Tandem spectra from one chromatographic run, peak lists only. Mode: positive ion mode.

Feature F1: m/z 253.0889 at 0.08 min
59.064; 50% / 88.937; 3%
114.953; 4% / 116.969; 82%
134.979; 7% / 152.989; 3%
195.036; 100% / 253.089; 10%

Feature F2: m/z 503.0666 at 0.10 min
59.062; 18% / 116.967; 26%
134.979; 8% / 195.036; 100%
253.092; 43% / 309.035; 33%
372.956; 7% / 424.956; 4%
425.896; 4% / 442.892; 36%
442.932; 12% / 442.986; 4%
476.055; 45% / 484.934; 21%
503.070; 40%

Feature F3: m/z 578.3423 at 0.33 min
228.076; 3% / 241.096; 3%
267.114; 4% / 269.093; 5%
279.111; 3% / 295.107; 25%
297.123; 3% / 299.101; 5%
306.110; 4% / 315.132; 3%
323.103; 9% / 341.113; 100%
358.138; 4% / 409.152; 8%
410.134; 12% / 427.162; 69%
560.214; 6% / 561.206; 4%
561.312; 4% / 578.340; 17%

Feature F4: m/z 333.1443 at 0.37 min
80.956; 2% / 104.994; 3%
117.071; 3% / 128.070; 2%
135.005; 4% / 160.069; 3%
169.080; 4% / 171.120; 2%
177.114; 3% / 190.075; 3%
193.044; 3% / 195.097; 4%
212.113; 4% / 215.088; 4%
215.130; 5% / 217.083; 4%
227.119; 13% / 229.085; 2%
229.091; 5% / 241.097; 8%
246.113; 3% / 247.927; 2%
251.022; 5% / 251.061; 3%
251.071; 2% / 251.138; 21%
255.116; 9% / 274.112; 2%
274.963; 12% / 283.110; 7%
287.135; 3% / 301.122; 5%
301.139; 9% / 315.109; 2%
315.128; 4% / 333.149; 100%

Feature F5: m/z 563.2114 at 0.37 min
136.940; 100% / 175.035; 9%
176.993; 8% / 202.967; 31%
218.945; 65% / 219.041; 20%
234.917; 18% / 235.006; 9%
235.065; 37% / 284.973; 26%
300.945; 80% / 315.988; 9%
316.920; 68% / 316.989; 15%
317.017; 9% / 317.076; 32%
366.974; 10% / 382.951; 58%
398.919; 37% / 398.949; 13%
399.017; 11% / 399.048; 21%
399.082; 22% / 399.183; 11%
422.955; 8% / 444.180; 18%
445.188; 62% / 464.962; 79%
465.052; 9% / 480.930; 43%
481.010; 23% / 481.122; 23%
503.188; 24% / 518.966; 18%
545.202; 67% / 563.215; 54%

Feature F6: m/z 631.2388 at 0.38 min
136.941; 10% / 138.939; 14%
202.969; 15% / 218.949; 11%
220.943; 16% / 244.955; 10%
269.000; 14% / 284.974; 30%
286.972; 33% / 297.087; 9%
299.138; 55% / 300.944; 14%
302.945; 35% / 302.982; 13%
315.095; 10% / 366.966; 9%
369.087; 10% / 384.913; 12%
384.958; 10% / 385.077; 9%
426.169; 7% / 448.975; 10%
449.000; 8% / 450.975; 11%
464.953; 10% / 466.952; 81%
512.200; 8% / 513.212; 23%
530.984; 15% / 532.938; 7%
532.980; 23% / 548.956; 32%
548.994; 13% / 571.215; 22%
613.244; 20% / 631.243; 100%

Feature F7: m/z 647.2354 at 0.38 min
136.940; 39% / 138.939; 42%
202.973; 14% / 204.978; 14%
218.943; 38% / 220.942; 47%
284.972; 32% / 286.968; 21%
299.134; 17% / 300.948; 67%
302.947; 88% / 316.917; 20%
318.919; 43% / 369.147; 13%
382.946; 16% / 384.953; 33%
385.015; 13% / 385.058; 16%
401.050; 11% / 424.946; 11%
425.140; 11% / 464.950; 37%
466.949; 74% / 482.927; 93%
482.982; 19% / 505.072; 20%
506.948; 20% / 529.218; 13%
546.956; 52% / 548.953; 43%
548.974; 26% / 564.929; 67%
587.062; 12% / 611.209; 13%
629.227; 51% / 647.234; 100%

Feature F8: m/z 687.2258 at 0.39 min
112.898; 9% / 136.938; 11%
178.873; 5% / 218.940; 22%
243.012; 6% / 244.957; 6%
260.930; 17% / 261.032; 5%
276.903; 30% / 284.971; 19%
300.944; 14% / 316.922; 10%
343.005; 5% / 384.950; 4%
409.071; 7% / 424.927; 9%
424.998; 6% / 425.039; 5%
440.907; 11% / 441.040; 5%
465.129; 14% / 483.136; 18%
490.980; 9% / 491.145; 5%
506.932; 19% / 522.913; 37%
522.950; 6% / 551.201; 5%
569.177; 5% / 588.925; 5%
588.942; 6% / 588.967; 12%
589.048; 11% / 626.967; 8%
627.058; 6% / 687.225; 100%

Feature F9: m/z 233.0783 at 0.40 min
150.977; 9% / 233.078; 100%

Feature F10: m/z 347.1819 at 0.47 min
72.083; 2% / 95.090; 2%
105.068; 2% / 112.100; 5%
113.105; 5% / 116.128; 3%
141.996; 2% / 157.983; 2%
158.007; 2% / 159.119; 3%
165.092; 8% / 169.014; 3%
172.019; 3% / 187.049; 5%
189.130; 3% / 195.022; 4%
195.040; 3% / 203.104; 4%
205.115; 4% / 215.053; 4%
230.012; 2% / 230.996; 3%
241.032; 4% / 243.023; 6%
246.092; 3% / 251.204; 3%
257.043; 3% / 259.034; 14%
285.019; 3% / 285.033; 7%
287.142; 4% / 303.027; 31%
311.184; 2% / 319.194; 4%
329.214; 7% / 347.181; 100%

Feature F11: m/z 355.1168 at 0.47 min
56.056; 2% / 132.067; 5%
132.077; 8% / 143.079; 3%
160.062; 36% / 247.093; 24%
265.018; 29% / 294.928; 12%
295.003; 4% / 309.001; 16%
309.012; 13% / 338.089; 9%
355.114; 100%

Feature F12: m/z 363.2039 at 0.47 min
84.082; 3% / 112.100; 11%
119.089; 4% / 159.119; 6%
185.012; 3% / 199.113; 3%
212.024; 7% / 239.135; 4%
241.162; 8% / 302.021; 37%
327.196; 10% / 346.006; 100%
363.199; 36%

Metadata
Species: Homo sapiens
Sample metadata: method: QTOF positive mode; material: plasma
Study: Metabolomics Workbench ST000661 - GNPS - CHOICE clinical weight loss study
